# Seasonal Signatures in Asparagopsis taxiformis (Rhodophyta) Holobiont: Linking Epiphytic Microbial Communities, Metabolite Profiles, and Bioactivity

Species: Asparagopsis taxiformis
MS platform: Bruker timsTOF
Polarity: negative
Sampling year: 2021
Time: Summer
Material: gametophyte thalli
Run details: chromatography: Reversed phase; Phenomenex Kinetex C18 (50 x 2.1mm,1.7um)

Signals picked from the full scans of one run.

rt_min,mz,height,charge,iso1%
11.20,434.3090,1.5e4,-,-
11.20,575.1880,1.2e4,1,25
11.23,587.2143,1.7e4,1,29
11.23,541.2089,1.2e4,1,25
11.23,585.2163,1.0e4,1,25
11.23,364.3222,7.5e3,-,-
11.26,539.2110,7.2e3,-,-
11.28,729.1155,1.6e4,1,32
11.28,691.1408,1.4e4,1,37
11.28,727.1171,1.2e4,1,32
11.28,739.1429,8.1e3,1,27
11.28,130.9443,7.9e3,-,-
11.28,737.1456,7.3e3,1,40
11.28,689.1430,5.4e3,-,-
11.30,460.3438,4.8e4,1,28
11.30,367.3004,6.8e3,-,-
11.33,100.9337,1.3e4,-,-
11.37,282.2809,2.3e4,1,20
11.40,686.3091,1.5e5,1,30
11.40,353.3431,1.4e5,1,25
11.40,700.3246,3.9e4,1,33
11.40,676.2795,9.3e3,1,35
11.57,695.4276,1.5e4,1,42
11.61,154.9475,5.3e3,-,-
11.63,236.9164,3.3e4,-,-
11.63,237.9160,5.3e3,-,-
11.67,118.9249,1.3e4,-,-
11.67,318.8853,6.8e3,1,29
11.69,238.9124,1.9e4,-,-
11.69,122.9696,1.4e4,-,-
11.72,276.8751,1.7e4,-,-
11.72,136.8919,1.2e4,-,-
11.72,178.9453,7.6e3,-,-
11.72,200.8931,6.4e3,-,-
11.72,240.9083,5.6e3,-,-
11.74,134.8948,3.6e4,-,-
11.92,352.8613,5.6e3,-,-
12.06,195.9061,6.1e3,-,-
12.09,206.9502,1.2e4,-,-
12.11,194.9061,3.5e4,-,-
12.13,312.9148,1.1e4,-,-
12.15,188.9396,2.9e4,-,-
12.15,334.8968,2.7e4,-,-
12.16,612.7976,7.7e3,-,-
12.18,400.8685,3.1e4,-,-
12.18,294.9043,2.0e4,1,5
12.18,440.8609,1.4e4,-,-
12.20,506.8329,9.3e3,-,-
12.20,347.8869,7.7e3,-,-
12.21,367.8830,7.3e3,-,-
12.23,228.9322,2.1e4,-,-
12.23,144.9757,1.3e4,-,-
12.25,100.9858,1.0e4,-,-
12.94,176.9361,1.3e4,-,-
12.95,196.8953,6.4e3,-,-
13.00,256.9028,5.4e3,-,-
13.66,100.9858,5.5e3,-,-
13.72,239.0779,3.6e4,1,15
13.72,261.0600,7.3e3,1,18
13.72,221.0673,5.7e3,-,-
13.77,293.1763,5.7e4,1,20
13.77,236.1057,1.7e4,1,16
13.77,221.1547,9.8e3,-,-
13.77,220.1474,5.3e3,-,-
13.77,315.1584,5.3e3,-,-
13.79,228.9322,1.4e4,-,-
13.81,400.8683,8.5e3,-,-
13.82,122.9677,8.7e3,-,-
13.84,188.9396,2.5e4,-,-
13.84,206.9502,1.0e4,-,-
13.86,294.9042,1.1e4,-,-
13.88,334.8967,1.2e4,-,-
13.88,312.9148,5.6e3,-,-
13.91,277.1847,6.0e3,-,-
13.95,235.1218,1.2e4,-,-
13.95,221.1547,8.8e3,-,-
13.98,291.2002,5.7e3,-,-
14.00,311.1689,6.2e3,-,-
14.31,199.1707,5.7e3,-,-
14.41,305.1978,1.8e4,-,-
14.41,365.1643,8.4e3,-,-
14.43,407.2657,2.7e4,-,-
14.43,329.2886,1.8e4,1,27
14.43,389.3094,1.0e4,-,-
14.43,473.3853,9.7e3,1,39
14.50,408.2678,8.6e3,-,-
14.50,509.3621,6.1e3,-,-
14.52,443.2423,1.0e4,-,-
14.54,325.3114,1.6e4,1,22
14.64,205.1599,4.0e4,1,14
14.77,227.2018,3.3e4,1,13
